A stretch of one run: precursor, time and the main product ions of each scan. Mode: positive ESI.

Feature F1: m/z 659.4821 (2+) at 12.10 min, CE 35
117.091(125), 131.071(68), 133.086(999), 173.458(534), 175.096(59), 177.112(501), 199.125(168), 221.139(265), 243.151(79), 265.165(100), 272.944(52), 309.190(88), 327.201(54), 341.342(112), 353.218(74), 355.792(60), 385.369(124), 397.244(69), 650.971(71), 651.468(81), 696.437(65), 724.438(60), 767.466(55), 784.487(105), 828.514(71), 872.541(84), 902.076(58), 917.573(52), 927.932(55), 960.592(79), 1037.780(56), 1080.803(70), 1081.805(58), 1124.819(90), 1125.822(64), 1169.860(63)

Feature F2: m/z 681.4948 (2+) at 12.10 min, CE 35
119.734(33), 120.899(39), 121.403(43), 132.602(45), 133.086(999), 135.256(45), 155.099(69), 173.459(785), 175.096(83), 177.112(512), 199.126(51), 221.139(184), 222.870(74), 229.652(70), 241.458(60), 243.151(99), 264.896(62), 265.164(100), 309.190(81), 341.342(102), 353.218(101), 362.825(62), 385.369(124), 424.266(65), 429.623(60), 469.510(71), 496.268(78), 552.331(92), 664.455(107), 681.496(102), 784.491(79), 828.513(113), 1081.805(112), 1124.826(99), 1125.831(81)

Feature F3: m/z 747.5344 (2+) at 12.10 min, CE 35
131.070(59), 133.086(999), 134.089(62), 173.453(92), 173.462(576), 177.112(532), 199.125(70), 221.138(288), 251.665(76), 256.779(58), 265.164(72), 266.935(52), 283.174(58), 288.682(46), 309.191(60), 334.637(58), 341.342(148), 352.234(55), 353.217(105), 385.368(92), 390.422(59), 437.765(65), 575.419(53), 588.500(57), 608.695(57), 739.022(64), 747.542(179), 889.244(57), 938.889(52), 954.178(55), 1005.626(65), 1124.816(70), 1169.849(88), 1212.883(92), 1213.886(128), 1257.899(66)

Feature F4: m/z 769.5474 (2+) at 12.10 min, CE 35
133.086(999), 135.065(44), 161.117(85), 173.459(735), 175.097(79), 177.112(474), 178.047(60), 188.000(67), 199.126(98), 202.486(59), 216.824(66), 221.138(333), 221.640(80), 229.652(69), 230.526(63), 243.152(63), 265.164(78), 283.175(77), 294.737(78), 341.341(166), 362.348(60), 365.560(66), 385.368(95), 529.182(72), 545.370(82), 589.962(64), 607.567(81), 703.822(69), 761.537(87), 769.545(161), 1004.626(125), 1030.613(96), 1257.925(81), 1458.159(92)

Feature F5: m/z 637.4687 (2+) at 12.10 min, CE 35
117.091(104), 131.070(82), 133.086(999), 134.089(70), 147.341(68), 147.351(92), 147.362(143), 147.372(51), 155.099(55), 161.117(62), 173.462(326), 177.112(430), 191.956(50), 199.125(105), 221.138(269), 229.651(59), 237.789(54), 265.164(64), 283.174(61), 293.659(51), 341.343(110), 365.676(53), 397.245(83), 509.704(58), 628.954(120), 635.388(59), 696.438(73), 778.451(50), 784.487(69), 828.513(88), 872.540(71), 916.931(55), 949.718(49), 1081.806(62), 1125.831(64), 1242.358(54)

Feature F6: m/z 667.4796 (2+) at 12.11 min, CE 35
131.070(74), 133.086(999), 134.089(88), 155.099(62), 173.457(539), 173.466(98), 177.112(579), 178.424(72), 195.203(55), 199.125(113), 221.138(244), 239.207(64), 243.151(88), 309.191(85), 313.310(178), 325.215(64), 357.337(114), 397.243(79), 500.570(89), 555.907(82), 568.476(70), 658.966(105), 659.466(99), 667.478(167), 696.434(68), 784.496(83), 785.493(79), 828.512(67), 872.543(71), 873.547(97), 964.708(73), 1049.649(70), 1052.762(128), 1096.789(111), 1097.790(93), 1140.807(67)

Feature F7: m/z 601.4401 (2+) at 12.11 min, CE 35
117.091(129), 131.070(86), 133.086(999), 141.836(40), 143.872(42), 147.332(43), 147.342(67), 147.351(135), 147.361(174), 147.371(62), 147.381(45), 153.170(43), 155.099(53), 158.197(47), 173.454(110), 173.463(287), 175.097(64), 176.369(56), 177.112(423), 199.124(111), 207.638(66), 221.138(271), 243.151(83), 265.165(54), 313.310(123), 329.621(56), 353.217(110), 357.336(96), 415.253(69), 416.258(98), 611.270(65), 784.489(103), 828.511(89), 829.524(68), 921.687(94), 1015.404(64)

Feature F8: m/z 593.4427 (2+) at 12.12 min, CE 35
113.101(55), 117.091(74), 120.991(52), 123.518(57), 133.086(767), 147.323(62), 152.087(63), 161.264(60), 162.354(76), 171.861(85), 173.458(999), 177.112(400), 199.125(131), 210.392(63), 221.138(271), 254.115(79), 266.985(68), 319.111(78), 341.339(80), 386.052(77), 517.961(86), 784.485(106)

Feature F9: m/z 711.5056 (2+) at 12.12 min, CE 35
133.086(999), 135.635(79), 139.305(75), 147.339(105), 147.350(130), 147.360(289), 147.370(143), 147.379(112), 158.622(95), 173.456(486), 173.465(232), 174.251(79), 177.112(450), 199.125(107), 221.138(156), 243.152(156), 279.942(83), 312.537(90), 338.000(103), 376.351(111), 464.129(100), 632.299(100), 1185.836(121), 1330.573(107)

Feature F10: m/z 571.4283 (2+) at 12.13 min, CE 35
117.091(76), 120.878(55), 131.112(54), 132.744(59), 133.086(999), 134.089(61), 140.342(53), 155.460(61), 163.931(67), 173.459(779), 174.431(69), 177.112(478), 178.115(91), 190.360(66), 199.125(196), 213.414(59), 221.138(305), 224.569(67), 243.151(87), 259.920(69), 302.745(76), 313.133(71), 371.228(109), 372.232(104), 373.232(80), 383.744(94), 416.288(71), 428.260(127), 428.762(84), 447.403(88), 554.435(112), 635.382(98), 646.021(75), 741.463(76), 880.354(86), 1023.500(73)

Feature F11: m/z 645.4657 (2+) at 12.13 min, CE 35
117.091(104), 131.070(52), 133.086(999), 134.089(67), 173.459(534), 175.096(68), 177.112(450), 178.114(46), 199.125(87), 221.138(227), 265.164(102), 283.175(69), 309.189(65), 313.310(145), 317.872(51), 338.914(46), 357.337(150), 395.557(44), 397.246(54), 410.020(59), 457.429(51), 460.284(84), 573.346(54), 628.475(69), 636.957(55), 637.452(79), 723.441(54), 767.467(50), 784.490(59), 811.493(54), 828.518(85), 872.542(68), 961.592(60), 964.712(81), 1008.738(73), 1146.541(50)

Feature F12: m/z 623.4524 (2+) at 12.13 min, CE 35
117.091(168), 124.081(51), 131.070(71), 133.086(999), 146.094(50), 173.461(475), 177.112(449), 199.125(137), 221.138(235), 229.652(71), 239.149(48), 243.151(71), 265.165(55), 283.174(74), 309.191(82), 313.310(154), 353.217(77), 357.337(96), 397.244(65), 437.031(50), 615.443(101), 635.385(60), 723.437(65), 740.464(134), 767.463(52), 784.492(71), 785.495(57), 828.522(65), 855.508(49), 872.541(100), 876.664(62), 920.686(60), 964.711(50), 1008.741(92), 1052.769(82), 1096.786(66)

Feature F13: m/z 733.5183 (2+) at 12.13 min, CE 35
131.070(64), 133.086(999), 173.453(59), 173.462(391), 175.096(84), 177.112(549), 199.125(105), 221.138(265), 229.652(59), 243.152(77), 251.665(59), 265.164(66), 283.174(56), 309.191(70), 313.310(165), 341.776(47), 353.217(113), 357.337(110), 358.339(43), 397.244(55), 548.336(51), 725.506(88), 872.542(44), 916.569(47), 961.598(45), 1004.620(64), 1008.738(44), 1049.646(47), 1052.767(43), 1096.788(70), 1184.848(80), 1185.853(61), 1228.873(55), 1229.872(76), 1272.899(47), 1273.901(42)

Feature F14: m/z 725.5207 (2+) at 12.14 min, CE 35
127.089(41), 127.193(53), 130.974(46), 131.070(85), 133.086(999), 136.238(47), 144.797(48), 147.169(52), 157.178(51), 161.643(50), 163.116(51), 173.457(946), 175.096(96), 177.112(494), 190.013(63), 198.012(56), 199.125(176), 201.343(58), 221.138(243), 243.015(72), 265.164(91), 341.341(156), 353.216(125), 371.231(67), 385.368(80), 397.244(74), 413.606(69), 565.616(81), 590.869(84), 717.508(134), 725.520(170), 960.597(78), 1048.651(108), 1125.828(107)

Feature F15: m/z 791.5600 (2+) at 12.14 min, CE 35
133.086(999), 133.853(52), 134.089(64), 147.336(113), 147.346(100), 147.356(247), 147.366(136), 147.376(124), 147.971(72), 155.099(71), 173.458(475), 175.096(65), 177.112(615), 189.605(75), 199.125(87), 221.138(227), 265.165(91), 309.191(141), 341.341(155), 353.217(145), 385.367(116), 397.244(88), 482.494(72), 548.610(87), 783.040(74), 783.545(118), 791.563(350), 892.109(88), 960.589(82), 1048.647(92), 1113.524(82), 1119.794(92), 1257.913(102), 1300.941(122)

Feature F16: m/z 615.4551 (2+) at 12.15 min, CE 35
112.867(44), 117.091(158), 120.975(48), 121.458(45), 125.455(43), 126.099(48), 127.978(46), 128.380(41), 128.933(53), 133.086(999), 134.090(63), 150.709(51), 173.460(772), 177.112(334), 178.116(87), 178.872(51), 183.263(60), 192.340(63), 194.548(54), 196.981(65), 214.078(60), 221.139(151), 265.165(62), 341.341(115), 343.393(70), 397.244(80), 472.792(88), 476.995(67), 598.460(71), 709.267(77), 756.715(66), 776.483(69), 811.497(110), 824.813(69), 1131.412(72)

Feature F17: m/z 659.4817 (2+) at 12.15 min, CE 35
117.091(136), 124.081(89), 131.070(87), 132.858(59), 133.086(999), 134.089(77), 135.162(62), 161.117(93), 173.462(918), 177.112(571), 221.138(287), 221.639(83), 235.273(98), 271.265(81), 289.305(76), 309.190(106), 331.862(81), 396.810(76), 467.759(86), 492.578(97), 582.027(103), 812.494(116), 828.508(95), 893.680(98), 960.587(94), 1202.086(92)

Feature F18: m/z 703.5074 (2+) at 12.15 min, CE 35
125.861(42), 133.086(999), 134.089(87), 138.717(57), 147.345(80), 147.356(204), 147.367(140), 147.375(120), 151.726(51), 173.462(430), 177.112(456), 199.125(111), 221.139(202), 227.004(57), 247.131(60), 248.623(73), 248.650(63), 277.518(65), 278.760(77), 283.176(70), 309.190(84), 329.278(62), 341.342(142), 353.217(141), 365.293(65), 419.567(71), 513.441(70), 695.496(127), 740.464(104), 916.561(85), 1004.617(130), 1036.770(85), 1169.843(94)

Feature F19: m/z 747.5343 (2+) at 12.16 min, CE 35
131.070(67), 133.086(999), 161.117(70), 173.458(700), 173.467(110), 175.097(68), 177.112(438), 178.116(51), 199.125(109), 221.138(304), 221.641(58), 255.963(58), 265.164(110), 297.315(74), 309.193(92), 340.150(51), 341.342(191), 353.218(86), 355.793(64), 385.368(133), 386.370(58), 510.488(56), 535.375(56), 619.397(56), 739.019(103), 739.525(76), 747.539(189), 826.494(72), 960.591(104), 1080.813(58), 1081.806(56), 1125.813(62), 1181.724(74), 1213.883(91), 1300.918(75), 1301.933(64)

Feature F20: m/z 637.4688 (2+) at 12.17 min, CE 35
117.091(140), 131.070(56), 133.086(999), 134.089(143), 155.099(89), 173.456(550), 173.465(333), 175.097(73), 177.112(492), 193.980(58), 199.125(110), 200.536(63), 207.638(76), 221.139(277), 236.722(70), 243.151(142), 244.707(66), 283.177(88), 320.920(73), 341.341(137), 353.218(87), 385.367(186), 394.117(73), 416.914(84), 442.476(72), 596.492(71), 628.956(102), 696.441(76), 723.434(130), 811.488(115), 828.517(123), 872.546(110), 916.563(80), 917.445(89), 931.700(70), 1080.802(106)

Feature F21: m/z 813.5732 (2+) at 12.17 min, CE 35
147.331(125), 147.342(224), 147.351(272), 147.361(511), 147.371(206), 147.382(129), 147.398(125), 151.868(110), 162.460(133), 166.073(140), 173.457(999), 173.467(220), 177.112(898), 214.334(143), 215.213(167), 221.138(514), 243.152(209), 329.308(184), 385.368(220), 526.757(168), 535.470(278), 549.486(154), 557.453(197), 571.471(331), 623.503(166), 748.411(196), 813.568(269), 872.896(189), 1004.626(252), 1433.990(215), 1472.655(177)

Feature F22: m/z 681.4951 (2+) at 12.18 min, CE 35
126.962(60), 133.086(999), 134.723(58), 147.335(92), 147.346(106), 147.356(240), 147.366(129), 147.376(126), 147.404(67), 166.197(77), 173.461(633), 177.112(398), 178.640(103), 221.138(286), 268.448(83), 288.008(85), 338.258(92), 491.290(85), 541.918(92), 608.393(109), 672.979(129), 681.496(107), 698.359(90), 1002.199(92), 1012.703(87), 1054.963(92), 1080.799(128), 1124.826(94), 1128.353(94), 1322.529(104)

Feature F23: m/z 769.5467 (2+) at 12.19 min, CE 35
133.086(999), 153.787(62), 160.171(72), 161.117(83), 166.880(62), 168.004(67), 170.006(58), 173.462(715), 175.096(109), 177.112(435), 185.081(59), 197.295(76), 199.124(66), 221.138(253), 229.652(99), 243.152(119), 265.165(147), 282.968(79), 309.191(112), 323.885(88), 334.294(80), 341.343(137), 353.218(93), 385.368(131), 427.678(78), 461.022(77), 547.630(78), 594.838(87), 761.029(95), 761.534(97), 769.542(118), 811.110(86), 1168.850(93), 1362.780(93), 1475.831(99)

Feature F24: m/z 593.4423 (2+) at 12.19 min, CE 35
117.091(132), 121.074(45), 121.754(40), 131.070(55), 131.554(44), 133.086(999), 134.089(57), 141.355(43), 166.034(54), 168.421(51), 171.572(48), 173.402(49), 173.461(711), 176.127(55), 176.904(57), 177.112(545), 178.092(49), 198.275(62), 198.362(51), 199.125(115), 211.461(49), 221.138(163), 306.925(72), 309.191(90), 341.341(98), 378.696(62), 397.242(65), 496.992(64), 652.412(80), 723.437(90), 740.463(96), 784.488(69), 877.376(73), 905.696(73), 992.748(132)

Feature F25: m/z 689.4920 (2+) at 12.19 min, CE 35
131.070(84), 133.086(999), 147.346(60), 147.356(132), 147.365(77), 147.376(49), 173.459(283), 175.097(74), 177.112(429), 199.125(126), 221.138(301), 229.652(75), 265.164(81), 283.176(60), 313.310(150), 353.218(91), 357.337(153), 397.245(92), 504.311(53), 548.377(49), 680.981(70), 681.484(75), 740.467(47), 828.516(84), 872.542(100), 873.535(52), 916.566(75), 960.594(71), 1004.627(58), 1009.750(51), 1053.766(56), 1096.786(83), 1140.818(59), 1141.817(74), 1229.876(48), 1283.415(56)

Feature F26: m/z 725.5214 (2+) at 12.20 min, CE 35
133.086(999), 146.403(52), 152.265(47), 173.460(857), 175.096(73), 177.112(453), 177.382(62), 199.125(162), 206.683(52), 213.613(50), 221.138(186), 226.550(55), 229.652(72), 243.151(57), 297.315(62), 309.191(90), 341.341(140), 353.216(116), 385.370(86), 560.887(67), 591.366(68), 705.539(58), 717.506(123), 725.521(149), 767.880(61), 799.826(69), 880.162(81), 916.571(92), 943.569(66), 960.591(123), 968.628(67), 1004.611(92), 1048.649(76), 1168.850(73), 1213.883(114), 1257.909(84)

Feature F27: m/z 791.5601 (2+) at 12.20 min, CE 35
133.086(999), 134.089(71), 135.741(53), 135.937(60), 153.467(59), 173.462(828), 177.112(579), 193.308(67), 199.125(198), 205.140(67), 216.907(70), 219.123(79), 221.138(332), 243.151(87), 261.884(71), 309.190(94), 321.988(68), 327.203(78), 341.341(115), 353.218(92), 355.792(84), 385.369(71), 397.244(76), 589.908(91), 589.964(87), 630.821(78), 657.406(73), 704.713(75), 783.052(105), 783.545(168), 791.564(248), 960.590(98), 973.339(90), 1125.816(99), 1248.730(101), 1256.915(97)

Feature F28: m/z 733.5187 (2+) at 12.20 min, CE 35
131.070(102), 133.086(999), 147.333(81), 147.342(83), 147.352(201), 147.362(153), 147.372(76), 147.382(65), 165.073(64), 173.456(326), 173.465(155), 177.112(494), 199.125(94), 221.139(135), 221.640(92), 229.651(80), 265.166(77), 269.286(66), 279.899(79), 349.211(65), 353.218(108), 357.336(177), 397.246(87), 443.921(92), 635.383(85), 707.468(78), 811.484(76), 859.488(67), 899.542(82), 911.838(72), 1004.626(108), 1008.739(73), 1141.842(87), 1248.587(90), 1272.904(85), 1273.898(89)

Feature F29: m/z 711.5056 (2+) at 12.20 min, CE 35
131.070(85), 133.086(999), 134.089(63), 161.117(63), 173.461(885), 175.096(79), 177.112(414), 185.656(67), 191.115(64), 199.125(200), 221.138(301), 227.181(58), 228.903(77), 241.083(67), 243.152(91), 250.494(72), 265.164(96), 306.656(62), 313.310(234), 314.311(72), 357.335(79), 382.983(69), 397.244(89), 622.745(66), 702.988(78), 711.505(115), 784.492(87), 872.540(90), 874.566(72), 960.594(95), 1141.822(80), 1184.839(99)

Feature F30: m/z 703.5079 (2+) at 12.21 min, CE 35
124.081(57), 133.086(999), 147.028(40), 173.453(76), 173.463(409), 175.097(64), 177.112(462), 199.125(116), 221.138(201), 221.640(52), 223.153(40), 243.152(84), 265.165(82), 267.180(53), 277.627(42), 309.191(67), 327.201(45), 341.342(152), 355.791(48), 385.369(89), 397.243(66), 695.495(113), 828.516(53), 872.546(64), 899.545(72), 907.877(43), 960.594(69), 992.747(70), 1004.623(59), 1081.793(49), 1092.665(62), 1124.825(102), 1169.853(64), 1212.859(82), 1256.896(51), 1299.537(54)

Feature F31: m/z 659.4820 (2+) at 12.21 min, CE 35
117.091(180), 124.081(71), 133.086(999), 134.089(75), 155.099(62), 173.453(91), 173.462(429), 175.097(82), 177.112(610), 199.125(161), 221.138(296), 229.652(57), 243.151(122), 243.653(81), 265.164(80), 309.191(83), 341.342(133), 353.219(127), 385.369(136), 642.486(60), 651.469(106), 723.436(57), 740.463(58), 767.463(80), 872.540(64), 882.890(57), 916.565(91), 948.719(71), 960.595(81), 992.745(63), 1036.767(103), 1037.772(108), 1080.797(99), 1081.798(85), 1124.823(89), 1125.829(70)

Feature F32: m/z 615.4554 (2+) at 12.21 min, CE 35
117.091(160), 131.070(78), 133.086(999), 134.089(66), 147.350(89), 147.360(148), 173.462(310), 175.097(64), 177.112(545), 199.125(99), 221.138(239), 221.640(66), 243.151(118), 265.163(67), 283.176(106), 309.192(65), 341.342(92), 353.217(77), 356.186(67), 385.369(73), 472.287(98), 598.461(126), 635.386(91), 679.410(93), 696.442(63), 723.437(69), 740.466(64), 784.490(68), 811.484(103), 828.510(68), 872.546(76), 904.683(70), 905.693(90), 949.727(62), 992.738(65), 1081.804(66)

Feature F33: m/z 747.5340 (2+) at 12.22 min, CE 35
133.086(999), 147.333(72), 147.343(104), 147.352(186), 147.362(134), 147.372(92), 147.383(86), 151.000(54), 155.098(66), 161.117(63), 168.480(63), 173.461(484), 175.096(86), 177.112(498), 188.127(59), 191.299(59), 198.296(61), 199.125(76), 221.138(337), 221.640(75), 229.652(89), 243.151(66), 265.165(90), 309.192(76), 326.894(66), 341.342(177), 392.195(68), 437.055(72), 439.345(65), 739.024(113), 823.954(78), 925.124(77), 1125.824(103), 1169.853(106), 1195.108(80), 1301.938(75)

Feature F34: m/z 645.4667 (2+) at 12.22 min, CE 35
117.091(102), 133.086(999), 147.345(66), 147.356(125), 147.366(93), 147.376(49), 173.461(309), 175.097(87), 177.112(495), 199.125(143), 221.138(270), 243.152(118), 265.165(76), 283.176(57), 313.310(155), 327.201(58), 341.776(57), 353.217(81), 357.339(103), 397.245(77), 459.279(76), 628.472(54), 637.456(77), 696.435(56), 740.462(60), 768.465(50), 784.490(73), 792.586(50), 828.518(74), 856.516(64), 917.570(65), 960.594(53), 1008.738(124), 1009.739(63), 1053.774(68), 1231.032(48)

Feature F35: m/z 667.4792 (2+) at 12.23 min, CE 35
131.070(103), 133.086(999), 134.089(65), 173.260(64), 173.453(135), 173.462(896), 177.112(505), 199.125(109), 221.138(209), 243.152(70), 309.191(126), 313.310(144), 314.313(112), 327.204(71), 357.335(87), 397.242(101), 480.504(63), 548.945(67), 658.962(87), 723.433(79), 767.459(72), 792.131(65), 811.492(78), 828.514(102), 829.518(87), 833.633(75), 872.536(81), 937.645(78), 1052.767(129), 1054.766(67), 1096.790(145), 1097.792(111), 1141.818(118), 1155.487(68), 1184.851(90), 1244.658(70)

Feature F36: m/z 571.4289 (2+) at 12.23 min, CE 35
117.091(114), 133.086(999), 134.089(66), 173.454(198), 173.464(295), 177.112(423), 199.125(123), 221.138(288), 229.651(50), 283.175(65), 309.191(50), 316.954(51), 341.342(48), 353.218(78), 371.229(90), 372.233(69), 387.137(52), 390.208(49), 414.766(55), 428.262(112), 436.775(45), 547.334(60), 554.435(64), 556.946(45), 562.917(71), 579.102(55), 591.357(51), 635.386(98), 652.412(69), 661.258(47), 696.436(70), 723.446(52), 740.462(65), 784.491(52), 860.130(54), 916.783(47)

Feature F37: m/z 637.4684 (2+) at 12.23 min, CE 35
117.091(174), 121.101(52), 125.645(52), 133.086(999), 134.089(116), 135.501(50), 147.344(96), 147.353(198), 147.363(133), 147.373(85), 173.461(464), 174.230(60), 177.112(435), 178.115(70), 221.138(169), 242.014(68), 245.225(62), 265.164(85), 266.878(66), 282.419(71), 283.175(67), 300.957(61), 315.277(68), 325.287(79), 341.341(137), 342.345(142), 385.369(79), 413.716(71), 653.415(70), 680.407(86), 829.523(83), 917.575(74), 949.717(76), 1037.769(117), 1082.807(104), 1173.206(83)

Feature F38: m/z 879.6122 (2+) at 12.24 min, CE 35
146.094(77), 154.475(54), 164.019(63), 173.461(999), 177.112(436), 182.826(68), 199.125(101), 205.797(61), 219.122(67), 221.138(185), 222.522(68), 283.175(99), 341.340(97), 353.218(94), 431.424(72), 535.875(75), 577.514(93), 689.128(75), 872.100(84)

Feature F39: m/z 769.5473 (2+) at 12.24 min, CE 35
131.070(61), 133.086(999), 134.089(78), 173.460(567), 175.096(52), 177.112(510), 199.125(107), 209.993(44), 221.138(278), 251.665(104), 265.164(57), 283.175(60), 297.314(59), 305.143(44), 309.191(46), 327.202(57), 341.342(162), 353.218(88), 385.368(123), 461.379(50), 635.392(54), 761.034(66), 761.533(73), 767.477(50), 769.546(235), 899.549(45), 916.574(65), 960.597(57), 1048.647(60), 1049.644(55), 1092.672(68), 1169.855(49), 1212.875(76), 1213.875(78), 1257.893(51), 1345.943(95)

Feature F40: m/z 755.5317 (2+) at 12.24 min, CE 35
131.070(85), 133.086(999), 134.089(73), 155.099(61), 173.453(102), 173.463(343), 175.096(84), 177.112(587), 199.125(134), 221.138(295), 221.640(77), 265.165(64), 269.284(78), 309.191(118), 313.310(219), 353.217(112), 357.337(153), 441.268(56), 747.022(72), 747.521(69), 755.531(218), 872.547(70), 961.598(92), 1004.621(60), 1005.623(77), 1009.746(64), 1048.643(80), 1096.793(91), 1097.794(63), 1136.698(89), 1140.817(76), 1180.724(59), 1228.870(114), 1229.875(115), 1272.896(114), 1273.900(87)

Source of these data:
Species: Homo sapiens
Instrument: Obitrap ID-X Tribrid
Run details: decomposition stage: Fresh; time: 2-10 days (fresh, pre-placement); clinical group: deceased body donor; material: tibial bone; method: reversed-phase C18, positive ESI, lipidomics
Study: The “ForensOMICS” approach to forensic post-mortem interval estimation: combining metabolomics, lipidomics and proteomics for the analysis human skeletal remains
